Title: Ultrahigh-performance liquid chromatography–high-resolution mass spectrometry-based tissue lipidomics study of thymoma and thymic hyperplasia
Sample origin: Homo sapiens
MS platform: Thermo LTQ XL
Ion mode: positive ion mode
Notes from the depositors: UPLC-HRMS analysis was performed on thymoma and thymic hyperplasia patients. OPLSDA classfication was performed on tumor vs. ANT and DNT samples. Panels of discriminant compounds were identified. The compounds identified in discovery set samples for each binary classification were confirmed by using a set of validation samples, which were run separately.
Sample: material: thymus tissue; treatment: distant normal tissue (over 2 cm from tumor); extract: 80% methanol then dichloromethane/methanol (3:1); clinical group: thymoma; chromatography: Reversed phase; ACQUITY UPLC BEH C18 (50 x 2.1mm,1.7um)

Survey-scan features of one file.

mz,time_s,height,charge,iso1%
782.540,393,9.4e4,-,-
816.552,393,1.2e4,-,-
798.531,393,9.4e3,-,-
782.528,394,6.1e4,-,-
758.169,394,1.4e4,-,-
759.107,394,1.3e4,-,-
796.523,395,4.6e4,-,-
758.807,395,3.7e4,-,-
724.529,395,3.7e4,-,-
785.605,395,3.5e4,-,-
816.588,395,3.2e4,-,-
874.537,395,3.0e4,1,39
770.060,395,2.0e4,-,-
758.150,395,1.9e4,-,-
759.154,395,1.7e4,-,-
760.937,395,1.4e4,-,-
758.456,395,9.3e4,-,-
168.574,395,7.3e4,-,-
758.688,395,7.2e4,1,52
760.604,395,5.3e4,-,-
758.390,395,5.1e4,3,96
762.593,395,2.9e4,-,-
759.390,395,2.6e4,3,88
759.128,395,1.8e4,-,-
759.197,395,1.5e4,-,-
758.107,395,1.3e4,-,-
762.010,395,1.3e4,-,-
294.577,395,9.5e3,-,-
283.548,395,9.5e3,-,-
200.111,396,4.3e4,-,-
759.713,396,3.9e4,-,-
758.895,396,3.1e4,2,91
783.540,396,2.8e4,-,-
758.929,396,2.7e4,2,92
759.005,396,2.1e4,-,-
759.021,396,2.0e4,3,105
168.685,396,2.0e4,-,-
759.166,396,1.9e4,-,-
758.054,396,1.8e4,-,-
759.226,396,1.8e4,2,131
759.190,396,1.7e4,-,-
758.135,396,1.6e4,-,-
198.162,396,1.3e4,-,-
241.586,396,1.3e4,-,-
1148.341,396,1.3e4,2,111
190.146,396,1.3e4,-,-
758.078,396,1.1e4,-,-
759.705,397,4.5e4,-,-
758.272,397,4.2e4,2,85
758.309,397,3.8e4,2,80
758.332,397,3.3e4,2,115
758.900,397,2.8e4,2,99
777.541,397,2.8e4,2,70
812.541,397,2.7e4,1,53
758.971,397,2.5e4,-,-
758.246,397,2.2e4,-,-
1172.836,397,2.2e4,-,-
759.825,397,2.1e4,-,-
758.127,397,2.0e4,-,-
758.991,397,1.9e4,3,106
759.261,397,1.7e4,2,107
759.843,397,1.7e4,-,-
790.045,397,1.5e4,-,-
761.190,397,1.4e4,-,-
758.095,397,1.4e4,-,-
192.610,397,1.3e4,-,-
760.764,397,1.2e4,-,-
198.243,398,6.2e4,-,-
759.469,398,4.5e4,1,46
189.770,398,4.5e4,-,-
758.359,398,4.2e4,3,178
189.896,398,3.9e4,-,-
758.300,398,3.2e4,2,98
758.233,398,2.9e4,1,64
760.525,398,2.5e4,2,53
758.961,398,2.3e4,-,-
761.307,398,2.0e4,-,-
752.543,398,1.7e4,-,-
760.841,398,1.7e4,-,-
797.526,398,1.6e4,-,-
794.051,398,1.4e4,2,86
122.125,398,1.2e4,-,-
760.357,398,1.2e4,3,207
758.480,399,1.0e5,1,63
189.645,399,8.9e4,-,-
760.543,399,4.2e4,-,-
758.320,399,2.9e4,2,120
758.292,399,2.8e4,2,109
757.572,399,2.7e4,-,-
842.520,399,2.4e4,-,-
759.084,399,2.3e4,3,129
758.201,399,1.9e4,-,-
759.179,399,1.9e4,-,-
764.676,399,1.9e4,-,-
759.809,399,1.8e4,1,70
759.832,399,1.8e4,-,-
761.233,399,1.3e4,-,-
758.007,399,1.1e4,-,-
758.083,399,1.0e4,-,-
762.578,400,7.8e4,-,-
758.430,400,6.9e4,1,44
758.729,400,5.0e4,1,41
758.881,400,3.2e4,2,73
759.027,400,2.9e4,3,75
429.483,400,2.9e4,-,-
758.260,400,2.8e4,2,116
759.012,400,2.7e4,-,-
758.949,400,2.5e4,1,60
1149.344,400,2.4e4,-,-
698.512,400,2.4e4,-,-
759.878,400,2.2e4,-,-
758.997,400,2.1e4,3,96
758.212,400,2.1e4,1,73
758.189,400,2.1e4,-,-
758.979,400,1.9e4,3,84
758.175,400,1.9e4,-,-
759.096,400,1.8e4,3,165
782.481,400,1.7e4,-,-
759.138,400,1.5e4,-,-
760.048,400,1.5e4,-,-
315.539,400,1.4e4,-,-
710.514,400,1.3e4,-,-
283.450,400,1.1e4,-,-
758.471,401,9.8e4,1,61
769.559,401,2.6e4,-,-
758.941,401,2.1e4,-,-
782.671,401,1.9e4,-,-
758.118,401,1.7e4,-,-
759.817,401,1.7e4,-,-
708.546,401,1.3e4,-,-
760.458,401,1.3e4,-,-
758.018,401,1.2e4,-,-
758.488,402,1.1e5,-,-
782.543,402,7.4e4,-,-
758.864,402,3.3e4,-,-
758.348,402,3.3e4,2,64
758.283,402,3.2e4,2,126
703.555,402,3.2e4,-,-
759.799,402,2.7e4,-,-
820.582,402,2.6e4,1,72
759.058,402,2.1e4,-,-
759.072,402,1.9e4,3,164
789.541,402,1.4e4,-,-
758.672,402,1.0e5,1,52
758.458,402,5.6e4,3,71
200.109,402,4.6e4,-,-
758.830,402,2.7e4,-,-
800.428,402,2.5e4,-,-
775.546,402,2.2e4,-,-
198.324,402,1.4e4,-,-
839.549,402,1.3e4,-,-
761.309,402,1.2e4,-,-
171.464,402,1.1e4,-,-
200.059,402,9.7e3,-,-
283.645,402,9.6e3,-,-
784.693,403,2.6e4,-,-
782.506,403,2.5e4,-,-
682.560,403,2.5e4,-,-
783.615,403,2.5e4,-,-
760.647,403,2.3e4,-,-
782.649,403,2.0e4,-,-
784.731,403,2.0e4,-,-
828.558,403,1.3e4,-,-
763.582,403,1.2e4,-,-
792.962,403,1.1e4,-,-
690.507,404,1.9e4,-,-
192.856,404,1.8e4,-,-
195.896,404,1.2e4,-,-
784.549,405,1.1e5,1,52
784.633,405,5.8e4,1,65
784.647,405,5.7e4,1,51
784.512,405,4.0e4,1,67
785.536,405,3.0e4,-,-
794.608,405,1.4e4,-,-
214.090,405,9.4e3,-,-
784.657,406,4.5e4,1,39
758.868,406,2.4e4,2,52
398.761,406,1.6e4,-,-
823.542,406,1.3e4,-,-
784.270,406,1.3e4,-,-
783.644,406,1.2e4,-,-
250.956,406,1.1e4,-,-
782.659,406,1.0e4,-,-
966.355,407,1.9e4,-,-
784.738,407,1.8e4,-,-
858.601,407,1.1e4,-,-
785.692,407,1.1e4,-,-
808.554,408,3.3e4,1,42
786.570,408,2.3e4,-,-
782.523,408,2.1e4,-,-
784.433,408,2.1e4,-,-
782.625,408,2.0e4,-,-
830.564,408,1.5e4,-,-
727.572,408,1.1e4,-,-
429.493,409,2.2e4,-,-
756.557,409,2.0e4,-,-
833.586,409,1.2e4,-,-
176.400,410,1.1e4,-,-
705.568,411,3.5e4,1,47
628.538,411,2.6e4,-,-
